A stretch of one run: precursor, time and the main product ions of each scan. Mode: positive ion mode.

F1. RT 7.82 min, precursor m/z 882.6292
120.098 7
173.152 45
231.193 30
289.239 9
361.325 11
378.361 10
383.323 8
384.319 9
405.326 12
485.246 23
486.248 8
496.900 8
877.662 8
878.665 16
879.684 11
880.662 9
880.715 8
882.616 100

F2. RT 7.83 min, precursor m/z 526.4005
133.085 7
144.078 3
177.110 3
393.242 3
481.264 3
486.253 2
507.419 3
517.880 46
518.382 38
518.882 10
519.385 5
520.358 13
520.860 7
521.363 3
523.360 27
524.361 21
524.446 6
526.394 100

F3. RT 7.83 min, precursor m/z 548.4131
97.100 6
102.066 4
133.087 7
177.111 5
414.759 4
415.259 4
466.406 3
471.363 8
531.410 5
539.894 58
540.394 32
540.897 9
541.391 5
542.375 10
542.872 10
543.372 4
545.356 4
548.406 100

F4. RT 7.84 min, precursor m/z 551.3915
133.086 14
177.108 12
254.142 12
297.281 9
406.257 15
414.768 13
471.359 24
472.375 18
525.275 10
539.893 30
540.393 46
541.395 11
542.371 45
542.871 23
548.404 86
548.911 74
549.406 73
551.386 100

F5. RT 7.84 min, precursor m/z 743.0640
115.110 17
117.090 14
173.153 45
174.154 10
175.131 7
231.194 26
232.199 10
233.174 19
269.716 20
289.236 10
298.741 8
301.214 9
356.779 7
385.800 10
405.318 8
647.469 7
741.489 10
743.058 100

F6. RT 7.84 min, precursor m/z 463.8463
115.111 14
117.091 9
173.153 21
185.134 8
214.155 14
231.195 9
243.176 10
272.194 13
301.221 8
330.237 8
383.311 100
384.317 28
452.848 15
453.354 13
453.852 12
455.324 57
455.828 22
456.334 9

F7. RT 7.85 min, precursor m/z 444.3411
115.112 33
117.091 47
149.134 16
151.094 26
157.119 14
173.153 82
175.131 100
203.160 18
233.173 64
234.177 15
291.215 62
349.256 37
350.262 22
361.328 53
362.332 43
407.299 23
425.308 25
442.355 20

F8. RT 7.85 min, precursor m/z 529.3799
124.080 8
133.085 9
144.077 8
177.110 11
265.168 7
339.286 9
392.747 8
398.810 8
517.881 59
517.939 8
518.382 61
518.883 28
520.357 54
520.862 24
526.393 96
526.897 100
527.397 33
529.375 86

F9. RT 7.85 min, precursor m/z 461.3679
115.111 40
173.153 50
214.154 33
231.195 32
243.172 29
269.718 22
272.194 25
301.217 14
361.329 44
362.333 23
383.312 100
384.315 19
452.848 87
453.351 40
455.328 84
455.828 24
456.326 14
461.365 12

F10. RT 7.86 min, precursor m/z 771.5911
117.090 14
133.084 49
161.113 16
177.111 25
221.137 25
265.163 27
283.153 13
311.208 15
313.309 19
353.216 24
357.335 26
547.342 20
727.545 12
768.517 13
769.063 14
769.526 12
769.578 13
771.584 100

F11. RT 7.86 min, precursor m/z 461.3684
115.111 41
117.089 22
173.152 57
214.155 28
231.194 28
233.173 21
243.175 26
272.196 21
301.721 19
361.333 35
378.361 18
383.311 76
384.313 27
452.850 77
453.352 28
455.326 100
455.828 47
456.329 19

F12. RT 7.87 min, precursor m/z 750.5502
115.110 8
173.153 27
185.133 7
214.155 6
231.194 15
233.174 9
241.197 7
243.175 6
269.717 13
270.221 8
272.197 6
291.213 5
298.739 12
356.780 6
743.559 6
746.587 11
747.592 9
750.542 100

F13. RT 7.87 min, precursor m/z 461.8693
115.110 32
117.090 16
173.152 50
174.155 15
214.153 48
231.193 22
243.176 27
272.196 22
301.218 12
383.311 68
384.315 14
452.848 87
453.349 36
453.856 15
454.355 13
455.328 100
455.828 66
456.331 13

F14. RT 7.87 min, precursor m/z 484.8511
111.117 10
124.082 12
133.085 17
177.112 11
339.324 12
340.209 12
348.720 10
351.199 15
473.854 70
474.355 58
474.855 10
476.331 100
476.832 50
477.335 36
481.260 10
482.368 47
482.869 25
484.847 98

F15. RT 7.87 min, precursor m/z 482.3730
133.084 11
177.111 9
340.207 6
351.198 10
383.309 12
463.260 7
463.398 12
465.841 9
473.855 100
474.355 44
474.854 15
475.355 11
476.332 70
476.833 35
477.333 8
480.398 9
480.409 11
482.369 68

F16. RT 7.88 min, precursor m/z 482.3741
111.117 10
133.084 16
188.107 6
254.140 8
348.720 12
351.198 20
351.703 9
437.236 6
463.395 17
465.343 6
473.854 100
474.356 46
474.858 19
475.360 7
476.333 82
476.835 24
477.334 10
480.394 9

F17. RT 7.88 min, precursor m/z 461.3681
115.111 15
117.090 12
173.153 38
185.135 14
214.153 28
231.194 12
243.175 22
269.719 16
272.193 18
301.218 10
383.314 27
384.312 10
452.849 53
453.350 26
453.849 18
454.320 10
455.327 100
455.827 49

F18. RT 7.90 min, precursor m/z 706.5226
133.084 1
155.103 1
177.107 1
365.137 4
685.532 3
686.536 2
702.562 7
703.563 7
704.570 2
706.515 100

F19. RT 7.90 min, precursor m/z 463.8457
115.111 20
173.153 63
185.132 21
214.153 27
231.194 32
233.172 14
243.175 17
270.214 14
272.195 31
383.310 16
452.850 41
453.353 29
454.318 38
454.820 18
455.327 100
455.829 58
456.331 20
463.841 77

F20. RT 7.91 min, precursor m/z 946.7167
111.122 4
147.114 4
228.934 5
231.189 4
265.174 5
266.101 4
302.214 4
349.273 7
362.255 4
372.175 4
413.378 7
529.284 6
701.469 4
735.978 5
863.608 6
864.599 5
929.682 5
946.708 100

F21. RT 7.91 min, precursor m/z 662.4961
133.084 2
145.121 33
217.178 6
289.235 8
361.292 3
433.349 4
505.401 3
641.509 2
642.514 4
649.528 4
658.536 8
659.536 8
660.537 3
662.490 100

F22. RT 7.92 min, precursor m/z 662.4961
145.122 8
217.179 2
289.237 3
641.509 2
658.536 5
659.538 6
660.544 2
662.489 100

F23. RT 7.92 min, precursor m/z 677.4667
95.102 3
117.104 3
170.107 3
173.152 3
175.135 4
191.132 4
232.130 4
286.010 3
338.103 3
348.281 3
358.876 3
365.136 9
522.314 3
530.347 3
598.482 4
625.920 3
675.502 10
677.460 100

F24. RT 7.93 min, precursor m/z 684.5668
133.081 7
136.105 8
157.130 9
207.043 8
221.135 8
247.170 7
313.307 17
357.333 9
377.800 7
529.280 7
561.401 7
574.782 7
593.043 7
603.440 11
617.467 9
639.507 10
640.506 9
684.562 100

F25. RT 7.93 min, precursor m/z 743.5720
115.110 64
117.089 48
173.152 100
174.157 28
175.134 22
231.195 58
232.200 21
233.174 40
269.717 53
289.237 25
291.217 19
298.738 44
301.217 21
327.757 29
356.781 29
385.799 29
394.805 15
521.401 16

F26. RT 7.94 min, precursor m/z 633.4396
133.086 3
143.067 2
173.153 3
177.110 3
188.104 2
221.129 2
233.173 4
254.140 3
261.207 2
300.234 2
323.165 5
328.224 2
554.470 2
555.460 2
630.454 3
631.094 2
631.474 15
633.433 100

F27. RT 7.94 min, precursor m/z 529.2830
117.091 4
141.112 3
142.938 6
147.100 3
187.147 3
201.170 3
221.126 3
287.104 4
291.217 3
375.250 3
406.355 5
449.380 5
451.419 4
467.348 3
510.397 4
518.378 5
526.284 4
529.276 100

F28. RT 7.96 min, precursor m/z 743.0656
115.111 14
117.091 8
173.153 44
174.156 9
175.132 7
231.194 20
233.174 14
249.204 6
269.716 14
289.236 11
298.740 13
327.759 10
328.260 11
347.275 7
356.785 6
385.807 8
405.321 7
743.060 100

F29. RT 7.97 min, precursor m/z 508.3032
133.084 9
134.925 2
169.197 4
177.112 11
187.127 3
195.123 3
210.121 3
221.139 6
269.283 2
283.173 15
284.174 3
373.703 3
427.339 100
428.341 41
429.351 6
463.405 3
485.801 3
489.375 3

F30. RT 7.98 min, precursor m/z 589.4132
110.060 3
117.087 2
123.082 3
124.924 2
133.088 3
199.071 3
232.124 2
277.149 3
283.178 3
295.184 3
378.314 3
441.370 2
493.407 3
497.002 3
510.434 8
587.085 5
587.449 7
589.407 100

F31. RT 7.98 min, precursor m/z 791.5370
113.100 5
125.094 4
146.095 5
215.983 5
226.133 4
238.185 4
241.192 4
249.042 4
479.379 4
481.331 4
529.279 5
612.513 4
756.524 5
762.167 4
772.518 4
788.255 4
788.618 5
791.526 100

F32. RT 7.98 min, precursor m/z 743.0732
115.111 42
117.091 34
173.152 100
174.154 23
175.131 10
231.193 46
233.174 29
243.175 10
269.718 24
270.214 11
272.198 14
289.236 31
298.739 31
299.244 10
327.760 21
347.276 16
356.783 10
414.820 16

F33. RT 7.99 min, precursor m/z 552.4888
117.089 1
133.086 10
161.116 2
177.111 8
221.138 2
225.259 1
269.277 1
283.174 4
313.307 4
314.315 1
327.201 6
427.337 2
471.371 4
507.308 1
507.424 25
508.429 6
509.426 2
552.482 100

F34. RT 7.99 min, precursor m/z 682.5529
89.059 7
95.085 7
123.082 6
134.090 6
177.110 6
185.144 8
205.139 6
221.137 7
241.125 6
354.227 10
366.137 10
515.415 6
603.437 9
665.522 53
666.526 7
675.517 6
679.445 7
682.545 100

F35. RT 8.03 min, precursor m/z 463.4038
99.119 6
133.085 57
134.087 5
141.162 5
151.095 8
177.112 25
195.120 19
221.138 6
225.255 5
239.148 77
240.149 7
269.284 6
313.307 17
357.336 6
419.371 100
420.376 19
449.385 12
463.398 80

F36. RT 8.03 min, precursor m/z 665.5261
117.089 14
133.085 48
177.110 50
221.138 17
229.217 13
265.162 17
277.285 13
339.323 15
340.329 18
341.333 15
371.227 12
372.229 16
383.345 14
384.347 14
415.251 24
416.258 14
495.355 12
665.516 100

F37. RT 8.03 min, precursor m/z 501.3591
159.140 7
160.986 5
173.147 6
175.025 5
178.092 6
193.069 6
201.118 6
209.024 6
214.157 6
222.132 6
233.183 6
338.226 6
386.932 7
406.350 10
464.234 6
499.270 6
499.810 6
501.353 100

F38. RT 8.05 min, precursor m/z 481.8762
115.111 35
117.091 24
173.153 44
174.155 19
175.133 15
185.133 12
214.156 22
231.195 39
233.174 15
243.175 24
251.186 14
269.719 29
272.195 13
289.237 17
298.740 14
347.278 24
463.398 100
464.399 41

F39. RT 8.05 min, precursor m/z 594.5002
133.084 11
177.111 9
221.136 6
265.166 3
283.169 6
309.187 3
327.199 15
328.204 6
329.202 3
339.323 10
340.327 3
383.350 5
471.365 6
515.392 4
577.465 76
578.468 38
579.475 7
594.492 100

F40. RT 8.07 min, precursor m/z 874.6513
96.086 8
101.062 8
109.101 9
133.086 9
185.130 8
199.169 9
206.885 8
207.054 9
311.291 25
312.298 15
391.261 9
397.325 8
479.845 8
529.390 9
797.019 9
833.598 10
870.643 11
874.645 100

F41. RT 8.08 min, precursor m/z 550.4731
133.085 14
177.111 12
221.136 5
239.145 3
265.162 3
283.173 21
284.176 3
339.324 8
383.350 5
384.352 2
445.386 2
467.411 3
471.362 21
472.368 7
533.439 100
534.444 41
535.446 7
550.466 36

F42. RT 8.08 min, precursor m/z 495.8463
115.111 24
173.153 36
174.157 5
185.133 8
214.154 32
231.194 14
243.176 23
272.197 19
301.218 12
330.241 6
484.348 76
484.849 46
485.350 25
485.853 7
492.862 100
493.363 61
493.864 22
495.842 69

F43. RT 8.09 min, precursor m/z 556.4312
113.060 2
147.119 3
244.163 2
253.170 2
269.713 2
286.178 3
305.097 2
395.228 2
395.271 2
451.240 2
471.362 5
472.365 2
473.368 3
536.446 4
537.451 2
553.417 2
554.357 2
556.425 100

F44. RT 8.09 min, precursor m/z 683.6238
133.085 25
177.110 13
195.205 15
199.121 13
257.232 14
262.198 14
339.327 20
353.301 61
354.303 18
366.144 15
384.343 17
415.254 23
517.389 18
603.441 16
621.487 15
665.520 100
666.519 58
681.486 17

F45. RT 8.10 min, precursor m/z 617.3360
142.938 4
233.175 4
237.067 4
253.151 3
265.103 6
269.247 3
407.102 3
453.345 3
469.346 3
494.429 4
497.385 14
498.393 5
518.297 3
537.369 4
538.465 12
539.460 4
615.431 4
617.329 100

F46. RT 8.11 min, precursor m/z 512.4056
107.083 2
133.082 3
155.073 2
193.124 2
221.135 2
223.123 3
283.177 3
291.154 2
299.293 2
376.229 2
386.197 2
479.375 3
493.406 5
494.414 4
495.439 2
509.665 2
510.436 3
512.399 100

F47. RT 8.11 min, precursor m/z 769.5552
89.061 8
117.090 13
131.066 8
133.088 29
177.130 8
375.185 8
408.330 8
459.320 9
501.351 8
513.331 9
764.518 8
765.583 12
766.085 44
766.586 19
767.091 9
767.546 9
767.588 10
769.547 100

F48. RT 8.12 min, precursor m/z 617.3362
142.936 7
221.071 2
221.134 2
239.085 3
243.114 3
265.102 2
283.112 3
287.141 3
449.315 2
453.345 2
497.376 6
498.383 4
513.374 4
537.373 2
537.435 3
538.467 9
539.471 3
617.329 100

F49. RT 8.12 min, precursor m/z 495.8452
115.111 25
173.153 33
174.155 9
185.135 22
214.154 38
231.195 12
243.174 18
272.197 17
272.698 14
301.217 18
484.348 61
484.848 74
485.352 15
485.850 9
492.862 91
493.362 68
493.864 24
495.840 100

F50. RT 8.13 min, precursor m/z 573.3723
133.086 16
177.110 17
181.129 9
242.259 8
283.174 29
299.293 15
332.267 10
343.318 10
352.233 9
371.250 8
387.351 13
442.373 8
450.409 9
453.291 10
493.411 100
494.413 32
495.418 11
511.419 10

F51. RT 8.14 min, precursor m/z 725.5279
131.069 4
133.084 18
134.088 4
155.192 3
166.096 3
177.112 9
283.260 3
311.293 5
377.223 4
378.218 4
648.468 3
701.401 4
717.006 8
717.520 4
721.319 5
723.348 4
723.517 4
725.522 100

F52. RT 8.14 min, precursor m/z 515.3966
105.031 10
120.993 6
163.000 5
177.088 6
193.113 5
211.093 5
231.044 6
231.193 5
232.131 6
245.127 6
286.266 5
327.227 6
373.231 6
377.202 7
512.399 36
513.358 13
513.401 24
515.392 100

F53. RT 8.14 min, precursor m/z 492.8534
115.111 39
173.153 70
175.131 20
214.155 26
231.193 33
233.174 24
243.174 37
269.717 28
272.194 30
301.217 23
481.869 100
482.371 74
482.873 29
484.350 76
484.851 71
490.381 26
490.445 50
490.891 21

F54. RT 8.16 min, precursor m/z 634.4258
117.092 4
133.083 4
221.150 7
266.994 4
270.838 3
327.199 4
339.331 4
447.287 3
537.434 20
538.443 14
539.436 4
540.446 3
554.461 100
555.467 29
556.465 5
559.417 17
621.481 5
632.473 4

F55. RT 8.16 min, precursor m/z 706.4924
113.132 4
117.090 6
124.082 7
133.085 11
159.102 3
177.111 12
188.102 5
265.162 6
333.190 4
365.137 17
366.141 4
694.992 6
695.499 4
697.465 3
703.507 100
704.007 68
704.508 36
706.488 57

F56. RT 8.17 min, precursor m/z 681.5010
133.085 6
177.111 4
337.101 3
365.134 5
559.417 11
560.417 4
581.461 2
582.494 2
598.487 17
599.488 10
603.443 27
604.447 8
605.451 2
639.373 2
672.980 4
678.330 2
679.327 4
681.494 100

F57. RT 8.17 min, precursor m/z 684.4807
124.079 5
133.085 14
175.094 4
177.110 4
178.117 4
559.415 47
560.418 15
603.444 89
604.448 34
605.450 11
672.977 7
673.486 8
673.985 4
681.494 98
681.582 4
681.994 100
682.496 49
684.473 59

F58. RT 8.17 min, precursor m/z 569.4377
117.091 17
131.066 17
133.082 19
157.122 48
191.129 17
291.220 21
429.286 21
487.328 23
520.385 17
528.391 39
528.896 48
533.892 17
551.443 20
560.916 100
561.414 66
561.924 30
563.396 35
563.887 37

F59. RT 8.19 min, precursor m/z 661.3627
133.085 7
142.937 3
177.113 3
210.115 2
221.136 3
524.824 3
525.324 3
541.406 14
542.408 6
581.400 3
582.488 3
650.968 11
651.471 8
651.970 4
653.446 5
653.945 4
659.481 19
661.356 100

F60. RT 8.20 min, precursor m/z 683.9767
133.086 8
175.133 2
177.112 3
559.415 12
560.419 7
598.487 2
600.492 2
603.444 100
604.446 38
605.448 8
672.975 3
681.493 17
681.996 18
683.974 13

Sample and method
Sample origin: Homo sapiens
Mass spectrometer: maXis
Sample: material: skin swab
Study: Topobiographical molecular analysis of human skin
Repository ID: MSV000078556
